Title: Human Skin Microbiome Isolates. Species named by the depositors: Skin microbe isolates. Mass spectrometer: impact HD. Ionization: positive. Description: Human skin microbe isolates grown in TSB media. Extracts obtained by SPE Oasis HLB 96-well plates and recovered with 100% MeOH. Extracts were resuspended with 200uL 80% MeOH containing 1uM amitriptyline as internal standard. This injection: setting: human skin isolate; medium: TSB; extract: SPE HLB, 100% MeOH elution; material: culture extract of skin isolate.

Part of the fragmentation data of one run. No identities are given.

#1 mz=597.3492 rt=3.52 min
593.3668 = 37
583.3195 = 32
497.3123 = 26
496.3100 = 100
455.2615 = 42
397.2354 = 84
343.1734 = 23
342.1700 = 43
298.1648 = 82
297.1741 = 22
296.1831 = 25
263.1233 = 24
242.1335 = 24
227.0857 = 49
226.1011 = 44
197.1109 = 24
129.0757 = 28
120.0530 = 54
116.0419 = 73
101.0404 = 23
86.0636 = 49
70.0295 = 46

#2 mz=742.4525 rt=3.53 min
742.4513 = 27
626.3736 = 13
625.3699 = 27
597.3749 = 17
512.2815 = 25
484.2874 = 24
442.3047 = 24
441.3013 = 80
399.1961 = 25
371.1997 = 14
370.2044 = 12
324.2169 = 40
302.1375 = 22
284.1256 = 26
245.1131 = 15
231.1532 = 29
217.1156 = 12
212.1283 = 13
211.1258 = 100
183.1281 = 88
155.0578 = 50
127.0599 = 22

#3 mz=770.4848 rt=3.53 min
572.3423 = 4
475.2784 = 5
474.2745 = 32
473.2712 = 100
376.2146 = 14
360.1833 = 5
342.1713 = 4
279.1574 = 5
245.1123 = 6
199.1247 = 8
171.1273 = 4

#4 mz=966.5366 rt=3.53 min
607.3433 = 8
509.2776 = 7
508.2720 = 21
480.2771 = 6
409.2011 = 18
381.2059 = 5
361.1854 = 21
360.1829 = 100
263.1246 = 14

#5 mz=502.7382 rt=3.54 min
502.7374 = 80
494.2301 = 13
481.2262 = 14
480.7220 = 22
429.7022 = 50
429.2010 = 89
420.2002 = 27
407.6906 = 26
407.1863 = 48
396.6964 = 19
384.1834 = 22
382.1307 = 16
379.1873 = 19
358.6620 = 20
351.1927 = 68
302.1371 = 74
266.0993 = 35
263.1231 = 19
183.1275 = 29
167.0588 = 48
120.0526 = 100
70.0295 = 24

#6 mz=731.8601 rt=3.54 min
715.3864 = 7
714.3823 = 15
644.0100 = 11
622.0250 = 17
377.0086 = 7
340.1236 = 9
326.1601 = 6
264.1275 = 19
263.1241 = 100
245.1114 = 6
226.1373 = 23
217.1153 = 14
209.0726 = 6
171.0554 = 8
166.0632 = 12
148.9878 = 8
136.0500 = 6
130.9750 = 6
129.0751 = 6
120.0519 = 6
86.0636 = 5
70.0302 = 10

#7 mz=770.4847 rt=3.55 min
572.3424 = 4
475.2768 = 5
474.2748 = 33
473.2714 = 100
377.2178 = 4
376.2151 = 17
360.1822 = 5
342.1715 = 4
279.1578 = 6
245.1128 = 8
217.1157 = 6
199.1246 = 11
171.1272 = 5

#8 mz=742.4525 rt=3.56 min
742.4543 = 28
625.3726 = 28
512.2839 = 26
484.2862 = 25
442.3034 = 25
441.3000 = 76
399.1957 = 32
324.2166 = 35
284.1250 = 33
263.1233 = 23
231.1523 = 36
229.1378 = 30
211.1261 = 93
189.0664 = 94
183.1281 = 100
171.0541 = 26
169.1117 = 31
155.0577 = 56
127.0600 = 31
120.0523 = 32
86.0640 = 23
70.0298 = 22

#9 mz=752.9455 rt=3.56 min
751.4354 = 4
361.1859 = 24
360.1825 = 100
264.1278 = 6
263.1247 = 29

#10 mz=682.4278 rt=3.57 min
567.3426 = 35
511.3010 = 40
510.7977 = 42
462.2719 = 22
441.3021 = 56
360.1815 = 37
324.2182 = 39
263.1225 = 35
245.1101 = 24
231.1535 = 100
229.1360 = 51
213.1407 = 34
211.1255 = 68
185.1441 = 69
183.1284 = 42
171.0542 = 40
155.0581 = 30
129.0755 = 32
120.0533 = 30
110.0417 = 22
86.0634 = 62
70.0299 = 28

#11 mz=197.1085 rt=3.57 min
197.1099 = 37
180.0795 = 7
169.1113 = 44
154.0493 = 100
153.0416 = 33
152.0820 = 6
150.9424 = 11
148.9874 = 7
141.1120 = 24
136.9942 = 6
132.9340 = 14
130.9779 = 12
124.9936 = 11
124.0839 = 49
116.9607 = 7
109.0470 = 8
100.0466 = 17
99.0342 = 8
98.9436 = 19
98.0291 = 60
72.0461 = 22
70.0293 = 46

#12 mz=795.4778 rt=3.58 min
795.4769 = 100
736.9370 = 23
680.8942 = 27
680.3923 = 31
566.3174 = 25
496.2724 = 23
478.2606 = 27
441.3018 = 59
439.2495 = 36
421.2380 = 30
393.2426 = 42
326.1601 = 41
324.2166 = 24
308.1484 = 32
280.1520 = 60
231.1535 = 89
227.0859 = 26
211.1258 = 48
209.0736 = 33
199.0880 = 35
183.1280 = 43
86.0637 = 42

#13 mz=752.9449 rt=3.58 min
751.4377 = 5
362.1877 = 4
361.1856 = 25
360.1826 = 100
264.1285 = 5
263.1245 = 32

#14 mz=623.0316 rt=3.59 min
623.0318 = 87
558.0148 = 32
541.0066 = 9
540.0037 = 100
477.9851 = 41
475.9896 = 22
457.9763 = 6
455.9833 = 20
415.9657 = 13
413.9713 = 14
393.9635 = 23
391.9677 = 4
373.9576 = 4
353.9466 = 5
351.9511 = 8
331.9429 = 12
291.9263 = 4
290.9150 = 5
289.9308 = 6
287.9338 = 4
269.9221 = 4

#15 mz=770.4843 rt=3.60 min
572.3403 = 5
475.2779 = 7
474.2744 = 31
473.2716 = 100
376.2147 = 14
360.1819 = 7
279.1586 = 6
245.1123 = 8
217.1162 = 4
199.1254 = 8
197.1081 = 5
171.1289 = 4
171.0548 = 5
120.0536 = 5
86.0637 = 4
70.0298 = 4

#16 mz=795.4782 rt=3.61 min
795.4764 = 95
680.8939 = 29
680.3930 = 31
566.3180 = 24
478.2614 = 35
441.3013 = 65
439.2494 = 33
421.2390 = 36
393.2428 = 41
326.1602 = 45
324.2161 = 26
308.1487 = 36
280.1526 = 70
231.1529 = 100
227.0858 = 37
211.1254 = 72
209.0731 = 37
199.0881 = 47
183.1290 = 51
169.1109 = 29
86.0638 = 56
70.0300 = 37

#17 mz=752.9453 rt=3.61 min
751.4367 = 4
638.3495 = 4
361.1858 = 23
360.1829 = 100
264.1277 = 5
263.1243 = 31

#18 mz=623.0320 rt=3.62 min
623.0319 = 88
558.0148 = 33
541.0054 = 9
540.0035 = 100
477.9847 = 39
475.9898 = 22
457.9768 = 7
455.9830 = 19
415.9659 = 13
413.9703 = 13
393.9639 = 20
353.9462 = 5
351.9510 = 9
331.9436 = 11
290.9156 = 4
289.9299 = 7
269.9225 = 4

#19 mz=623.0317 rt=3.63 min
623.0311 = 82
558.0140 = 31
541.0057 = 8
540.0035 = 100
477.9850 = 39
475.9893 = 24
457.9783 = 6
455.9826 = 20
415.9657 = 13
413.9702 = 15
395.9594 = 4
393.9634 = 26
373.9564 = 5
353.9484 = 4
351.9500 = 10
331.9430 = 12
329.9472 = 4
291.9262 = 5
290.9153 = 5
289.9308 = 7
287.9340 = 5
269.9233 = 5

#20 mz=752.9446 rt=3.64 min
751.4331 = 5
638.3514 = 5
361.1860 = 27
360.1825 = 100
264.1274 = 6
263.1244 = 36
189.0661 = 5

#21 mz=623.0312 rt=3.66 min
623.0309 = 80
558.0148 = 33
541.0056 = 9
540.0036 = 100
478.9793 = 4
477.9846 = 40
475.9888 = 25
457.9790 = 7
455.9825 = 21
415.9666 = 14
413.9698 = 16
395.9587 = 4
393.9627 = 25
373.9554 = 5
353.9464 = 4
351.9511 = 10
331.9436 = 14
329.9471 = 5
291.9258 = 5
290.9142 = 5
289.9309 = 8
269.9219 = 5

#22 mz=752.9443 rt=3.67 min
751.4423 = 5
638.3522 = 5
362.1900 = 4
361.1838 = 19
360.1830 = 100
264.1274 = 7
263.1243 = 34
195.0934 = 7
189.0659 = 13
183.1280 = 4
171.0522 = 5
129.0756 = 4
127.0612 = 6
120.0546 = 6
115.0587 = 4
70.0294 = 5

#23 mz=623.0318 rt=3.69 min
623.0321 = 82
558.0151 = 33
541.0085 = 9
540.0043 = 100
477.9854 = 39
475.9896 = 24
457.9780 = 7
455.9829 = 22
415.9666 = 14
413.9713 = 17
395.9595 = 5
393.9637 = 27
373.9565 = 5
353.9471 = 6
351.9512 = 10
331.9441 = 14
329.9482 = 4
291.9255 = 5
290.9151 = 4
289.9306 = 7
287.9348 = 5
269.9231 = 4

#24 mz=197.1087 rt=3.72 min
197.1082 = 28
195.0940 = 5
180.0797 = 7
169.1115 = 21
155.0562 = 7
154.0501 = 100
153.0400 = 7
152.0844 = 6
150.9474 = 6
141.1117 = 6
132.9309 = 7
130.9761 = 5
126.0512 = 5
125.0423 = 5
124.9922 = 10
124.0858 = 36
114.9204 = 5
100.0451 = 6
98.9445 = 6
98.0298 = 43
72.0463 = 20
70.0302 = 36

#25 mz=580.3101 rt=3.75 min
500.9510 = 16
500.2823 = 27
424.2070 = 42
409.1987 = 16
338.1231 = 21
241.0650 = 23
231.1536 = 46
213.0694 = 18
197.1092 = 24
195.0568 = 27
169.1109 = 100
167.0583 = 23
118.0587 = 29
86.0641 = 66
84.0107 = 16
72.0455 = 16
70.0297 = 39

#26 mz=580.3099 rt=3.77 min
514.2681 = 14
500.2822 = 19
499.2398 = 16
478.2342 = 16
433.8735 = 15
424.8737 = 14
424.2053 = 25
263.1238 = 19
241.0670 = 15
231.1548 = 48
213.0689 = 22
197.1088 = 22
195.0582 = 18
183.1292 = 17
169.1119 = 100
167.0584 = 24
129.0754 = 15
118.0580 = 29
86.0640 = 53
84.0114 = 19
70.0302 = 37

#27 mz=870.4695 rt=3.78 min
870.4711 = 100
863.4736 = 7
862.9785 = 12
861.4555 = 6
854.4641 = 5
853.9695 = 4
820.4279 = 5
749.9347 = 6
474.2702 = 4
473.2703 = 10
437.1959 = 6
199.0939 = 6
189.0671 = 15
172.0852 = 4
171.0567 = 7
136.0486 = 4
129.0742 = 6
127.0583 = 7
120.0530 = 9
86.0628 = 6
86.0282 = 5
70.0299 = 8

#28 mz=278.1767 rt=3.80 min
278.1765 = 28
234.1196 = 10
233.1156 = 66
219.0946 = 11
218.0909 = 67
217.0831 = 13
205.0818 = 55
204.0738 = 35
203.0662 = 33
193.0801 = 16
192.0710 = 27
191.0654 = 100
179.0639 = 37
178.0564 = 29
155.0616 = 38
141.0445 = 9
129.0431 = 23
117.0416 = 65
115.0256 = 14
105.0401 = 55
91.0225 = 49
84.0480 = 8

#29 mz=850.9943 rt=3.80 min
792.4541 = 10
711.3965 = 9
630.8411 = 9
607.3068 = 18
551.2881 = 17
550.2857 = 39
442.3049 = 14
441.3003 = 48
438.2016 = 25
437.1978 = 100
409.2023 = 48
338.1242 = 42
324.2183 = 20
310.2025 = 11
232.1571 = 9
231.1538 = 67
211.1261 = 31
197.1098 = 11
183.1282 = 31
169.1110 = 48
86.0637 = 22
70.0300 = 9

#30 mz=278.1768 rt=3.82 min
278.1763 = 29
234.1185 = 10
233.1157 = 64
219.0944 = 10
218.0909 = 67
217.0838 = 13
205.0817 = 49
204.0736 = 33
203.0664 = 34
193.0802 = 15
192.0708 = 24
191.0652 = 100
190.0574 = 7
179.0637 = 33
178.0563 = 32
155.0619 = 37
141.0446 = 8
129.0433 = 22
117.0417 = 63
115.0254 = 11
105.0400 = 52
91.0224 = 48

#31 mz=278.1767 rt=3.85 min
278.1763 = 28
234.1184 = 9
233.1152 = 62
219.0949 = 11
218.0909 = 66
217.0829 = 12
206.0857 = 7
205.0818 = 52
204.0738 = 38
203.0661 = 34
193.0797 = 15
192.0711 = 27
191.0653 = 100
179.0639 = 40
178.0560 = 32
155.0619 = 38
141.0443 = 12
129.0430 = 23
117.0416 = 63
115.0259 = 12
105.0401 = 54
91.0225 = 50

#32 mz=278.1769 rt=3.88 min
278.1760 = 27
234.1190 = 9
233.1152 = 60
219.0945 = 8
218.0911 = 56
217.0815 = 11
206.0849 = 9
205.0813 = 46
204.0743 = 26
203.0664 = 37
193.0791 = 15
192.0715 = 24
191.0650 = 100
190.0579 = 10
179.0636 = 41
178.0564 = 30
155.0617 = 32
129.0425 = 24
117.0415 = 59
115.0261 = 17
105.0400 = 51
91.0222 = 56

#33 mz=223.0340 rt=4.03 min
214.9694 = 5
210.9894 = 13
209.9942 = 12
208.9926 = 100
208.0144 = 5
207.0136 = 77
198.9517 = 4
196.9574 = 10
192.9774 = 9
191.9821 = 16
190.9807 = 79
170.9920 = 5
169.0177 = 11
166.9977 = 4
164.9615 = 5
151.0016 = 10
148.9851 = 14
130.9749 = 4
118.9736 = 8
98.9462 = 4

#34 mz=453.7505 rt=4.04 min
447.1574 = 14
436.1870 = 23
377.1483 = 17
352.1636 = 17
337.2406 = 19
336.1362 = 14
335.1356 = 54
309.2419 = 15
307.1392 = 38
298.2262 = 19
280.2131 = 54
270.2283 = 51
258.0930 = 19
257.1100 = 28
221.0852 = 18
207.0685 = 32
198.0676 = 14
179.0715 = 57
148.9870 = 14
110.0418 = 100
101.0400 = 19
74.0249 = 47

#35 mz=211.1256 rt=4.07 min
211.1259 = 57
194.0972 = 13
183.1277 = 26
167.1306 = 10
166.1007 = 7
155.1303 = 8
155.0543 = 5
154.0500 = 100
153.0420 = 9
138.1020 = 66
134.9965 = 8
130.9753 = 14
127.0594 = 7
114.0625 = 34
111.9987 = 9
110.0335 = 5
98.0290 = 67
92.9869 = 6
86.0640 = 20
72.0099 = 9
71.0320 = 6
70.0302 = 71

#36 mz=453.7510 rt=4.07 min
436.1880 = 28
412.1870 = 15
352.1643 = 19
337.2375 = 22
335.1343 = 40
307.1393 = 39
280.2123 = 47
270.2299 = 38
266.1098 = 14
258.0960 = 22
257.1088 = 45
241.0700 = 16
207.0679 = 41
205.0194 = 18
187.0059 = 14
179.0710 = 58
148.9877 = 24
141.0409 = 16
130.9736 = 25
129.0391 = 28
110.0426 = 100
74.0260 = 47

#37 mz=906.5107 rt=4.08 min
906.5090 = 100
889.4914 = 6
888.4879 = 6
861.4968 = 3
633.3813 = 4
632.3795 = 7
610.2751 = 9
609.2730 = 28
604.3792 = 6
592.2576 = 5
552.2512 = 4
482.2136 = 4
481.2135 = 12
464.1921 = 6
455.1907 = 3
436.1860 = 5
412.1866 = 11
335.1339 = 5
266.1083 = 6
189.0708 = 4
171.0530 = 5
110.0425 = 8

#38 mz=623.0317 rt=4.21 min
623.0319 = 84
558.0154 = 33
541.0067 = 9
540.0037 = 100
477.9853 = 39
475.9897 = 23
457.9788 = 7
455.9830 = 18
415.9659 = 14
413.9697 = 14
395.9586 = 5
393.9637 = 23
373.9547 = 4
353.9473 = 5
351.9504 = 8
331.9433 = 12
329.9477 = 4
291.9272 = 4
289.9301 = 8
287.9354 = 4
269.9232 = 4

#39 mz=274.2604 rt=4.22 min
274.2599 = 100
257.2514 = 2
256.2490 = 26
233.1145 = 3
191.0653 = 2
130.9758 = 4
112.9614 = 3
106.0565 = 7
102.0595 = 4
88.0436 = 10
70.0298 = 2

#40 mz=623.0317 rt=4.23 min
623.0312 = 85
558.0145 = 33
541.0058 = 9
540.0034 = 100
477.9846 = 41
475.9891 = 24
457.9783 = 7
455.9823 = 22
415.9660 = 14
413.9711 = 18
395.9580 = 5
393.9631 = 25
373.9570 = 4
353.9460 = 5
351.9509 = 9
331.9431 = 13
329.9469 = 4
309.9392 = 4
290.9149 = 5
289.9303 = 8
287.9350 = 5
269.9233 = 5

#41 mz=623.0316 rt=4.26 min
623.0305 = 83
558.0151 = 33
541.0079 = 10
540.0035 = 100
477.9850 = 40
475.9894 = 22
457.9794 = 7
455.9820 = 20
415.9664 = 13
413.9705 = 16
395.9585 = 4
393.9634 = 24
373.9559 = 5
353.9465 = 5
351.9507 = 10
331.9440 = 13
329.9485 = 4
291.9268 = 4
290.9158 = 5
289.9305 = 7
287.9361 = 5
269.9226 = 5

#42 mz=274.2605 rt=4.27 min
274.2604 = 100
256.2477 = 15
235.1532 = 6
205.0834 = 8
179.0646 = 6
167.0004 = 5
155.0635 = 6
148.9869 = 6
130.9763 = 6
117.0427 = 5
91.0228 = 5
70.0305 = 12

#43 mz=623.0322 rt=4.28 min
623.0316 = 79
558.0154 = 32
541.0049 = 10
540.0038 = 100
477.9852 = 39
475.9896 = 25
457.9803 = 6
455.9831 = 22
415.9670 = 15
413.9703 = 17
393.9637 = 25
373.9576 = 5
353.9452 = 6
351.9511 = 9
333.9404 = 5
331.9434 = 14
329.9473 = 5
290.9133 = 6
289.9303 = 8
287.9358 = 5
269.9226 = 6
125.9645 = 5

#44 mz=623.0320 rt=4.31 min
623.0311 = 83
558.0146 = 35
541.0051 = 8
540.0036 = 100
477.9849 = 40
475.9891 = 25
457.9788 = 7
455.9825 = 22
415.9649 = 13
413.9707 = 15
395.9600 = 4
393.9637 = 25
373.9540 = 5
353.9453 = 5
351.9505 = 10
331.9435 = 14
329.9474 = 4
291.9245 = 4
290.9156 = 5
289.9311 = 7
287.9344 = 5
269.9226 = 5

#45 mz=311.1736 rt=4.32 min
237.0916 = 7
223.0316 = 5
210.1015 = 11
209.0988 = 100
191.0869 = 12
181.1039 = 6
181.0274 = 6
153.0306 = 28
148.9902 = 7
130.9739 = 4
125.0316 = 10
111.0158 = 6
97.0368 = 5

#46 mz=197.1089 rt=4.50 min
197.1075 = 32
195.0945 = 7
169.1116 = 29
155.0573 = 7
154.0491 = 100
153.0426 = 15
141.1131 = 14
132.9312 = 9
130.9737 = 10
127.0569 = 7
125.0459 = 6
124.9922 = 9
124.0841 = 52
116.9556 = 5
113.0413 = 6
111.9992 = 6
100.0461 = 16
98.9443 = 9
98.0296 = 66
92.9894 = 6
72.0469 = 15
70.0294 = 55

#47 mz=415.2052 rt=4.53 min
135.0546 = 14
120.0610 = 12
119.0576 = 100
107.0559 = 14

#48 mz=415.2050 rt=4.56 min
135.0535 = 22
120.0598 = 10
119.0578 = 100
107.0554 = 11
91.0225 = 4

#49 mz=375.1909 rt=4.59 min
375.1897 = 100
360.1884 = 9
359.1907 = 29
358.1862 = 96
345.1672 = 4
344.1663 = 21
343.1626 = 65
319.1236 = 10
302.1208 = 6
223.0318 = 4
212.0630 = 5
211.0599 = 23
195.0637 = 6
179.0322 = 15
166.9998 = 6
154.9910 = 6
148.9883 = 11
130.9747 = 12

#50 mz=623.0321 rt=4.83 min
623.0310 = 78
558.0150 = 35
541.0067 = 9
540.0040 = 100
477.9854 = 40
475.9897 = 24
457.9787 = 7
455.9828 = 22
415.9664 = 14
413.9697 = 17
395.9597 = 4
393.9637 = 25
353.9477 = 5
351.9512 = 10
333.9390 = 5
331.9439 = 12
329.9480 = 5
311.9359 = 5
290.9142 = 6
289.9301 = 8
287.9351 = 5
269.9229 = 5

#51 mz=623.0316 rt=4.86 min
623.0311 = 87
558.0148 = 34
541.0071 = 10
540.0037 = 100
477.9857 = 40
475.9887 = 23
457.9787 = 7
455.9830 = 22
415.9655 = 14
413.9704 = 18
395.9600 = 5
393.9629 = 25
373.9545 = 4
353.9459 = 4
351.9510 = 10
333.9400 = 5
331.9434 = 13
291.9266 = 5
290.9146 = 5
289.9307 = 7
287.9346 = 5
269.9237 = 5

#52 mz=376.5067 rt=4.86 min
374.3194 = 7
320.2471 = 11
256.2204 = 17
255.2176 = 100
223.0326 = 9
148.9878 = 8
130.9745 = 8

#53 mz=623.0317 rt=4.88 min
623.0315 = 77
558.0143 = 34
541.0065 = 9
540.0038 = 100
477.9845 = 41
475.9891 = 25
457.9771 = 6
455.9819 = 21
415.9661 = 15
413.9707 = 16
395.9596 = 5
393.9636 = 26
373.9573 = 5
353.9463 = 6
351.9516 = 9
331.9431 = 13
329.9472 = 4
291.9267 = 5
289.9306 = 8
287.9341 = 5
269.9233 = 5
125.9647 = 5

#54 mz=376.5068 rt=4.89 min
374.3163 = 13
320.2430 = 6
256.2217 = 12
255.2167 = 100
223.0294 = 5
167.0022 = 4
148.9868 = 5
130.9756 = 5

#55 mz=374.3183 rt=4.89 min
374.3202 = 4
256.2204 = 18
255.2164 = 100
223.0296 = 9
148.9875 = 11
130.9757 = 12

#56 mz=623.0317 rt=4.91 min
623.0313 = 82
558.0149 = 34
541.0061 = 10
540.0035 = 100
477.9849 = 41
475.9892 = 23
457.9778 = 8
455.9822 = 21
415.9664 = 14
413.9700 = 16
395.9588 = 4
393.9630 = 25
373.9554 = 5
353.9460 = 6
351.9504 = 10
331.9428 = 14
329.9485 = 5
291.9261 = 5
290.9143 = 5
289.9300 = 8
287.9348 = 5
269.9220 = 5

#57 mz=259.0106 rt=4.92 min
223.0275 = 6
184.9666 = 5
167.0012 = 25
148.9876 = 61
130.9750 = 100
112.9619 = 10
98.9446 = 6

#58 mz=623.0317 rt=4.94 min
623.0313 = 83
558.0152 = 32
541.0062 = 9
540.0035 = 100
477.9854 = 38
475.9888 = 22
457.9781 = 7
455.9825 = 21
415.9658 = 14
413.9702 = 15
395.9587 = 5
393.9636 = 23
373.9547 = 5
351.9512 = 10
333.9401 = 5
331.9438 = 13
329.9471 = 4
291.9272 = 4
290.9159 = 5
289.9305 = 8
287.9348 = 5
269.9235 = 5

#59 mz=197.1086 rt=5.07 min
197.1097 = 25
195.0926 = 9
180.0835 = 10
169.1114 = 23
155.0539 = 5
154.0493 = 100
153.0422 = 26
141.1116 = 8
137.0453 = 8
124.0846 = 64
111.9985 = 11
100.0444 = 5
99.0276 = 8
98.9435 = 10
98.0297 = 50
82.0312 = 7
72.0470 = 12
70.0300 = 49

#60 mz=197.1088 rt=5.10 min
197.1072 = 30
169.1103 = 20
154.0488 = 100
153.0422 = 12
152.0830 = 5
141.1139 = 13
126.0533 = 5
125.0434 = 11
124.0841 = 34
100.0465 = 6
98.0293 = 51
72.0467 = 12
70.0296 = 42

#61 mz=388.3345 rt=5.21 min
388.3354 = 21
284.2524 = 23
283.2502 = 100
166.9994 = 5
150.0889 = 7
133.0776 = 7
132.0759 = 83
130.9721 = 6
114.0627 = 11
88.0428 = 11
85.0682 = 4

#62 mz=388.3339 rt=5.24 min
388.3340 = 12
285.1062 = 5
284.2555 = 21
283.2502 = 100
150.0879 = 7
148.9887 = 11
132.0755 = 64
88.0426 = 6
70.0299 = 5

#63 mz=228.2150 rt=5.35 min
228.2150 = 100
102.0608 = 14
95.0542 = 4
88.0426 = 12
86.0293 = 5
